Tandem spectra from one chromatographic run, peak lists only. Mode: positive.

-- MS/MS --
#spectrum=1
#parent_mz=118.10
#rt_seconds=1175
m=55.93 i=298
m=56.94 i=35
m=58.06 i=115
m=59.07 i=20
m=59.93 i=14
m=71.71 i=11
m=71.93 i=339
m=72.94 i=999
m=76.93 i=13
m=89.94 i=190
m=100.94 i=26
m=117.94 i=28
m=118.08 i=89

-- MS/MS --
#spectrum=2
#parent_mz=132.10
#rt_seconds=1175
m=55.93 i=123
m=56.94 i=17
m=62.93 i=62
m=71.93 i=51
m=72.94 i=172
m=73.94 i=70
m=89.94 i=32
m=90.62 i=10
m=90.90 i=999
m=90.94 i=10
m=103.96 i=12
m=113.96 i=34
m=131.93 i=154
m=131.96 i=10

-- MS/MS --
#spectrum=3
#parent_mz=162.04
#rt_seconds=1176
m=55.93 i=43
m=56.94 i=24
m=57.93 i=61
m=58.94 i=18
m=70.07 i=116
m=72.94 i=21
m=73.03 i=999
m=98.96 i=24
m=99.97 i=16
m=116.07 i=376
m=126.97 i=54
m=143.96 i=29
m=144.06 i=38
m=162.08 i=306

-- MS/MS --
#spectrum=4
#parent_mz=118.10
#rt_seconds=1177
m=55.93 i=276
m=56.94 i=35
m=58.06 i=63
m=59.07 i=27
m=59.93 i=15
m=71.93 i=302
m=72.94 i=999
m=76.93 i=12
m=89.94 i=221
m=100.94 i=11
m=117.94 i=18
m=118.09 i=77

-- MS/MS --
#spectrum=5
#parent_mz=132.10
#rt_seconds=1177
m=55.93 i=119
m=56.93 i=12
m=62.93 i=88
m=71.93 i=67
m=72.94 i=220
m=73.94 i=87
m=89.94 i=48
m=90.90 i=999
m=90.94 i=36
m=103.95 i=29
m=113.96 i=36
m=131.93 i=131
m=131.96 i=11

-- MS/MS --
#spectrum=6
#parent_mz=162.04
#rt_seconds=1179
m=55.93 i=37
m=56.94 i=13
m=57.93 i=38
m=70.06 i=124
m=72.81 i=14
m=72.94 i=35
m=73.03 i=999
m=73.94 i=29
m=74.94 i=14
m=85.94 i=23
m=97.97 i=16
m=99.97 i=25
m=115.72 i=18
m=115.97 i=62
m=116.07 i=327
m=125.96 i=28
m=144.06 i=20
m=144.07 i=15
m=162.08 i=241

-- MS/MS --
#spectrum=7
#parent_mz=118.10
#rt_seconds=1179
m=55.93 i=292
m=56.94 i=24
m=58.07 i=87
m=59.07 i=30
m=59.93 i=14
m=71.93 i=286
m=72.94 i=999
m=89.94 i=264
m=100.94 i=12
m=117.93 i=11
m=118.09 i=63

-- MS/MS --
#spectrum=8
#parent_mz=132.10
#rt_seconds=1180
m=55.93 i=106
m=56.93 i=20
m=62.93 i=96
m=71.93 i=90
m=72.94 i=261
m=73.94 i=102
m=89.94 i=56
m=90.90 i=999
m=90.94 i=32
m=100.93 i=12
m=103.96 i=31
m=113.96 i=39
m=131.93 i=137

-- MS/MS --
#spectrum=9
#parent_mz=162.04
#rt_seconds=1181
m=55.93 i=61
m=56.94 i=18
m=57.94 i=68
m=58.94 i=75
m=70.07 i=94
m=73.03 i=999
m=74.29 i=14
m=74.93 i=21
m=92.90 i=31
m=97.97 i=32
m=98.96 i=57
m=99.97 i=98
m=113.96 i=26
m=116.07 i=240
m=126.97 i=57
m=143.96 i=39
m=144.07 i=73
m=144.87 i=39
m=162.08 i=275

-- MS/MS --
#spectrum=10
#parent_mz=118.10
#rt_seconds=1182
m=55.93 i=304
m=56.94 i=21
m=58.06 i=91
m=59.07 i=27
m=71.93 i=377
m=72.71 i=14
m=72.94 i=999
m=76.93 i=20
m=89.94 i=215
m=100.94 i=16
m=118.09 i=70

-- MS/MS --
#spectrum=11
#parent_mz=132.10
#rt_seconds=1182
m=55.93 i=166
m=56.93 i=21
m=62.93 i=100
m=71.93 i=107
m=72.94 i=353
m=73.94 i=128
m=89.94 i=73
m=90.63 i=12
m=90.90 i=999
m=90.94 i=42
m=103.95 i=43
m=113.96 i=57
m=118.91 i=12
m=131.93 i=130
m=131.97 i=11

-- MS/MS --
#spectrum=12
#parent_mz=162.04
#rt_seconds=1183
m=55.94 i=55
m=57.94 i=99
m=58.94 i=109
m=70.07 i=109
m=72.94 i=35
m=73.03 i=999
m=74.93 i=72
m=79.94 i=19
m=98.96 i=119
m=99.97 i=99
m=116.07 i=391
m=117.96 i=23
m=119.95 i=45
m=126.97 i=35
m=143.86 i=12
m=144.06 i=81
m=162.08 i=456
m=162.10 i=40

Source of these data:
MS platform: ABI Sciex 5600 TripleTOF
Run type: standard
Sample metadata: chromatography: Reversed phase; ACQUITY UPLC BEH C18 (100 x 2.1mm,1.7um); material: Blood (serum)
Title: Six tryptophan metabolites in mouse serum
